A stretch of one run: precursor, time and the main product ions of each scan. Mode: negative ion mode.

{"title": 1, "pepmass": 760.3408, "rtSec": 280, "mz_values": [205.9999, 662.3148, 673.4666, 693.3386, 694.3010, 694.3491, 706.3114, 706.3488, 707.3350, 724.3576, 724.4068, 725.3526, 760.3346], "intensity_values": [8, 8, 8, 8, 8, 51, 8, 8, 8, 100, 8, 16, 41]}

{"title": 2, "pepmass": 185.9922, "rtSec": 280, "mz_values": [42.0015, 46.9945, 114.0284], "intensity_values": [100, 50, 100]}

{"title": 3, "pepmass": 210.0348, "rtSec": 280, "mz_values": [67.0299, 78.9564], "intensity_values": [100, 100]}

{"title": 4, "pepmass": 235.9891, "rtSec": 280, "mz_values": [74.0254, 116.0419, 122.0388, 128.0262, 147.0223, 150.0311, 162.0416, 192.0524], "intensity_values": [100, 50, 50, 25, 25, 25, 25, 50]}

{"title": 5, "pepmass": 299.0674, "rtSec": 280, "mz_values": [46.9925, 59.0115, 59.0190, 89.0247, 128.0310, 156.9751, 173.0086, 173.0215, 217.0032], "intensity_values": [33, 100, 100, 33, 33, 33, 33, 67, 33]}

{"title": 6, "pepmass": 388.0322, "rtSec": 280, "mz_values": [59.0136, 116.0615, 130.0822, 148.0378, 160.0587, 217.0011, 290.0485, 306.0233], "intensity_values": [33, 33, 33, 67, 33, 100, 33, 33]}

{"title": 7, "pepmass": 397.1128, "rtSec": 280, "mz_values": [59.0071, 71.0102, 88.0410, 128.0294, 173.0825, 175.9858, 176.0324, 187.0383, 199.0394, 216.9990, 306.0306, 307.0787, 309.0690, 337.0843], "intensity_values": [50, 50, 100, 50, 50, 50, 50, 50, 50, 100, 50, 50, 50, 50]}

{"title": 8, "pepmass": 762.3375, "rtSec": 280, "mz_values": [230.0540, 694.3527, 724.3537, 726.3708, 762.3350], "intensity_values": [33, 100, 67, 67, 67]}

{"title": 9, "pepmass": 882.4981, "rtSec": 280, "mz_values": [319.0717, 694.3378, 724.3613, 838.4686], "intensity_values": [100, 100, 100, 100]}

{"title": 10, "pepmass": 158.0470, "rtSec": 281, "mz_values": [59.0169, 60.0185, 61.9862], "intensity_values": [54, 100, 20]}

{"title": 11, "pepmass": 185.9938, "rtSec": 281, "mz_values": [46.9964, 114.0164], "intensity_values": [100, 100]}

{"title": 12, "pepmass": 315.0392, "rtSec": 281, "mz_values": [59.0158, 128.0373, 155.9469, 156.9839, 173.0049, 173.0178, 186.1151, 216.9887, 255.2251], "intensity_values": [100, 67, 33, 67, 100, 33, 33, 33, 33]}

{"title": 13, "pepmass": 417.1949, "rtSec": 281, "mz_values": [59.0158, 88.0357, 115.0525, 117.0719, 128.0325, 148.0464, 160.0498, 160.0604, 169.0943, 196.0080, 212.1477, 218.0228, 218.0933, 223.9402, 299.0603, 299.1624, 325.1797, 343.1663, 373.1586, 373.1776], "intensity_values": [75, 50, 25, 25, 50, 50, 25, 25, 25, 25, 25, 25, 25, 25, 25, 25, 25, 100, 25, 25]}

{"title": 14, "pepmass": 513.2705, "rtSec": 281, "mz_values": [88.0476, 128.0341, 128.0405, 148.0378, 159.0789, 160.0604, 253.1283, 271.1320, 318.0335, 321.0451, 331.0874, 373.1749, 453.2095, 479.1863, 513.2745], "intensity_values": [12, 18, 6, 6, 6, 12, 6, 12, 6, 6, 6, 6, 6, 6, 100]}

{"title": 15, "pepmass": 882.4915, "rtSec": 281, "mz_values": [160.0587, 513.2585, 513.2776, 597.8431, 838.4361, 882.5026], "intensity_values": [4, 13, 4, 4, 4, 100]}

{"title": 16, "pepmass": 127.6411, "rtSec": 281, "mz_values": [82.0284], "intensity_values": [100]}

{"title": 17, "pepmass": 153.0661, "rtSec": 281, "mz_values": [41.9978, 44.0138, 62.9613, 78.9576, 94.0276], "intensity_values": [21, 7, 7, 100, 7]}

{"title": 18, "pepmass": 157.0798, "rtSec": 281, "mz_values": [59.0136], "intensity_values": [100]}

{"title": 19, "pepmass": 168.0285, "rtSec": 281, "mz_values": [59.0136], "intensity_values": [100]}

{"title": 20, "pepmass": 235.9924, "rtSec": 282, "mz_values": [59.0093, 61.9873, 74.0266, 128.0341, 128.0516], "intensity_values": [20, 20, 40, 100, 20]}

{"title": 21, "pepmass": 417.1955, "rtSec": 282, "mz_values": [61.9862, 88.0384, 116.0282, 128.0357, 129.0649, 146.0782, 148.0412, 160.0569, 218.1016, 343.1584, 357.1671, 373.2156], "intensity_values": [67, 67, 33, 100, 33, 33, 33, 67, 67, 67, 33, 33]}

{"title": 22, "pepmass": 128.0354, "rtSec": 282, "mz_values": [82.0348, 128.0373], "intensity_values": [50, 100]}

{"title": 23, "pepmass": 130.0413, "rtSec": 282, "mz_values": [82.0628, 128.0373], "intensity_values": [50, 100]}

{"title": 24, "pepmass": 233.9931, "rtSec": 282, "mz_values": [61.9840, 61.9895, 74.0217, 89.0233, 98.0232, 100.0761, 128.0341], "intensity_values": [30, 45, 15, 15, 15, 15, 100]}

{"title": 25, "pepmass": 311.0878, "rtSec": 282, "mz_values": [59.0114, 61.9873, 89.0233, 90.0271, 100.0424, 128.0341, 131.0310, 167.0431, 183.9971, 250.0836], "intensity_values": [19, 19, 100, 38, 9, 28, 9, 9, 9, 9]}

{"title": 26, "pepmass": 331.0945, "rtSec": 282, "mz_values": [46.9964, 74.0254, 100.0438, 116.0388, 128.0341, 148.0463, 160.0604, 160.0728, 226.0034], "intensity_values": [42, 4, 8, 6, 100, 32, 8, 4, 6]}

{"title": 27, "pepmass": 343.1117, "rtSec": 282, "mz_values": [116.0328, 128.0357, 160.0604], "intensity_values": [3, 100, 6]}

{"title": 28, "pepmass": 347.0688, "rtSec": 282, "mz_values": [46.9974, 74.0229, 98.0246, 116.0343, 128.0357, 148.0429, 160.0586, 160.0675, 164.0672], "intensity_values": [16, 2, 2, 5, 100, 25, 5, 2, 2]}

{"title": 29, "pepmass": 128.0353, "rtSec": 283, "mz_values": [41.9996, 82.0246, 128.0325], "intensity_values": [50, 100, 100]}

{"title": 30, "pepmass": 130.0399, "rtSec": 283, "mz_values": [41.9987, 44.9962, 58.0311, 82.0361], "intensity_values": [100, 100, 100, 100]}

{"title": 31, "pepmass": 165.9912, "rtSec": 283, "mz_values": [45.9913], "intensity_values": [100]}

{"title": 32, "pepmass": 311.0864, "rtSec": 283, "mz_values": [46.9916, 48.9909, 59.0136, 89.0220, 90.0271, 128.0341], "intensity_values": [5, 5, 10, 100, 36, 20]}

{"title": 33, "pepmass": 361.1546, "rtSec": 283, "mz_values": [59.0093, 73.0373, 74.0229, 78.9576, 101.0258, 116.0706, 128.0373, 129.0345, 129.1096, 130.0437, 155.0778, 160.0569, 160.0675, 170.0897, 173.0862, 181.0528, 212.1497], "intensity_values": [3, 3, 7, 3, 3, 7, 100, 7, 7, 7, 3, 10, 3, 3, 3, 3, 3]}

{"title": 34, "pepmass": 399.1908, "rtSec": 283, "mz_values": [115.0465, 128.0357, 160.0569, 201.1362, 217.0093, 218.0953, 225.9929, 226.0056, 281.1086, 325.1746, 355.2179], "intensity_values": [20, 100, 20, 20, 40, 20, 20, 20, 20, 20, 20]}

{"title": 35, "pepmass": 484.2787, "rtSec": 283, "mz_values": [88.0384, 88.0450, 128.0341, 148.0378, 170.0897, 186.1170, 210.0205, 266.1436, 454.2540, 454.2959, 466.2484], "intensity_values": [33, 33, 33, 33, 33, 33, 33, 33, 100, 33, 33]}

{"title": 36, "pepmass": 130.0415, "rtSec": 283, "mz_values": [58.0343], "intensity_values": [100]}

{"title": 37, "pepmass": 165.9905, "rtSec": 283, "mz_values": [45.9971, 92.0259, 121.0257], "intensity_values": [100, 50, 50]}

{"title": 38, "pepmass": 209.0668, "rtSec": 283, "mz_values": [46.9954, 59.0125], "intensity_values": [33, 100]}

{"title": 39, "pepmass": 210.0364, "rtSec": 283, "mz_values": [59.0125, 67.0322, 78.9564, 136.0597], "intensity_values": [50, 50, 100, 50]}

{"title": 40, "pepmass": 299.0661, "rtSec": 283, "mz_values": [59.0104, 61.9873, 89.0180, 119.0322, 128.0309, 128.0437, 130.0869, 173.0159, 174.9936, 201.0227, 217.0073], "intensity_values": [75, 25, 25, 50, 100, 25, 25, 75, 25, 50, 25]}

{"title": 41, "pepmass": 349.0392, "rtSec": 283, "mz_values": [48.9889, 128.0341, 129.0361, 148.0412, 150.0156], "intensity_values": [25, 100, 25, 50, 75]}

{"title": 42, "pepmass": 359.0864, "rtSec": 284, "mz_values": [74.0242, 128.0357, 160.0622], "intensity_values": [3, 100, 3]}

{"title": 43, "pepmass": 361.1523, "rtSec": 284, "mz_values": [59.0158, 73.0421, 74.0242, 95.0153, 98.0246, 111.0162, 116.0706, 122.0248, 128.0357, 129.0250, 130.0437, 155.0865, 160.0586, 160.0693, 170.0952, 173.0936, 186.1208, 212.1354, 224.1021], "intensity_values": [2, 4, 4, 2, 2, 2, 2, 2, 100, 2, 6, 4, 2, 6, 2, 2, 2, 4, 2]}

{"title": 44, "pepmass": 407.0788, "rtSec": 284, "mz_values": [71.0102, 100.0325, 128.0373, 129.0282, 130.0405, 144.0373, 148.0498, 150.0156, 157.0297, 186.0499, 207.9830, 226.0013, 306.0871, 306.1019, 315.0310, 315.0410], "intensity_values": [17, 17, 67, 17, 17, 34, 17, 51, 17, 17, 17, 17, 34, 17, 100, 17]}

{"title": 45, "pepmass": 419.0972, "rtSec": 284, "mz_values": [128.0357, 150.0104, 160.0586, 164.0744, 182.0164, 183.9895, 209.1011, 226.0034, 227.1117, 295.0208, 327.0498, 375.1508], "intensity_values": [75, 25, 50, 25, 50, 25, 25, 75, 25, 100, 25, 25]}

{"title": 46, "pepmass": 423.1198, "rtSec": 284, "mz_values": [114.0539, 128.0389, 150.0173, 155.0743, 195.1277, 211.1072, 218.0269, 226.0013, 229.1385, 255.1105, 273.1254, 327.0422], "intensity_values": [50, 100, 100, 50, 50, 50, 50, 50, 100, 100, 100, 50]}

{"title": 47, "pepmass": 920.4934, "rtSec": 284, "mz_values": [242.0607, 722.0447, 920.4830], "intensity_values": [11, 11, 100]}

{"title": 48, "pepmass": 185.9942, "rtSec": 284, "mz_values": [114.0239], "intensity_values": [100]}

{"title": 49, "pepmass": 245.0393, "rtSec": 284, "mz_values": [45.9923, 46.9954, 59.0125, 61.9884, 71.0113, 119.0352, 128.0261, 128.0357, 129.0329, 148.9693, 151.0275], "intensity_values": [3, 3, 6, 100, 3, 6, 3, 6, 3, 3, 3]}

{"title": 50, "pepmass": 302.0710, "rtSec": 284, "mz_values": [59.0125, 75.0066, 89.0206, 101.0229, 119.0321, 128.0309, 128.0420, 129.0377, 156.9733, 166.0294, 173.0104, 210.0184, 210.0306, 217.0093], "intensity_values": [20, 20, 20, 20, 40, 100, 100, 20, 20, 20, 20, 20, 40, 20]}

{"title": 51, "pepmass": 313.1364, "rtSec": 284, "mz_values": [58.0279, 59.0147, 88.0383, 119.0475, 128.0357, 130.0533, 130.0853, 150.0000, 160.0657], "intensity_values": [3, 3, 3, 3, 100, 6, 25, 3, 3]}

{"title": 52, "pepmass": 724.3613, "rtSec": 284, "mz_values": [111.0235, 128.0404, 141.0194, 154.0575, 160.0621, 311.0879, 343.1063, 434.9963, 526.2642, 662.2963, 688.3597, 694.3375, 694.3672, 706.3334], "intensity_values": [50, 50, 50, 25, 25, 50, 100, 25, 25, 25, 25, 75, 75, 25]}

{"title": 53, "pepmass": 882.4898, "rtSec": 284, "mz_values": [128.0309, 288.0656, 343.0907, 343.1089, 343.1271, 499.2435, 724.3080, 724.3761, 838.4805, 852.4001, 852.4412, 864.4089, 879.7119, 882.4772], "intensity_values": [4, 4, 4, 17, 4, 4, 4, 4, 8, 12, 21, 8, 4, 100]}

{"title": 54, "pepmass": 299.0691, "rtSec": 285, "mz_values": [59.0158, 71.0125, 89.0259, 128.0357, 129.0329, 130.0853, 157.0279, 160.0515, 160.0604, 167.1284, 173.0085, 201.0246, 217.0010], "intensity_values": [24, 4, 85, 100, 4, 67, 4, 4, 4, 4, 8, 8, 4]}

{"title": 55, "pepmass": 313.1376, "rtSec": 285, "mz_values": [59.0114, 128.0373, 130.0517, 130.0853, 160.0604, 173.0159], "intensity_values": [3, 100, 3, 72, 5, 3]}

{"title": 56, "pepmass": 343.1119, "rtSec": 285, "mz_values": [128.0341, 160.0604], "intensity_values": [100, 5]}

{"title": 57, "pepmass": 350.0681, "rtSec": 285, "mz_values": [46.9993, 100.0339, 100.0423, 128.0373, 129.0361, 148.0480, 160.0550], "intensity_values": [4, 3, 4, 100, 3, 34, 3]}

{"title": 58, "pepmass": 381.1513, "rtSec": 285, "mz_values": [59.0125, 89.0246, 100.0381, 101.0229, 119.0367, 128.0341, 160.0604], "intensity_values": [16, 5, 5, 10, 11, 100, 14]}

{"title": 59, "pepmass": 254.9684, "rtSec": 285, "mz_values": [59.0136], "intensity_values": [100]}

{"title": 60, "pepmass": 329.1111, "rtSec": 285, "mz_values": [128.0357, 130.0838, 132.9456, 160.0622], "intensity_values": [100, 56, 3, 3]}

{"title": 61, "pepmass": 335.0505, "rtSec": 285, "mz_values": [46.9983, 59.0125, 100.0410, 128.0325, 130.0854, 148.0447], "intensity_values": [86, 3, 13, 25, 3, 100]}

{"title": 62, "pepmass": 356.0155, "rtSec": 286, "mz_values": [59.0147, 128.0325, 156.9910, 160.0622], "intensity_values": [18, 100, 8, 11]}

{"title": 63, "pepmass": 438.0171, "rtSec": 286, "mz_values": [59.0169, 60.0152, 128.0373, 141.0228, 156.9875, 160.0604, 210.0388, 242.0651], "intensity_values": [13, 2, 100, 13, 2, 37, 3, 11]}

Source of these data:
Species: Homo sapiens
Mass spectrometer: ABI Sciex 6600 TripleTOF
Study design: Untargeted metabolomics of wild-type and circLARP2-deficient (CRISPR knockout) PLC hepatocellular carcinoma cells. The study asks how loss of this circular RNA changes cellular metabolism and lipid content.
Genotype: circLARP2 knockout
Strain: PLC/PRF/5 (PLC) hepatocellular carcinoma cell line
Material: Cultured cells
Run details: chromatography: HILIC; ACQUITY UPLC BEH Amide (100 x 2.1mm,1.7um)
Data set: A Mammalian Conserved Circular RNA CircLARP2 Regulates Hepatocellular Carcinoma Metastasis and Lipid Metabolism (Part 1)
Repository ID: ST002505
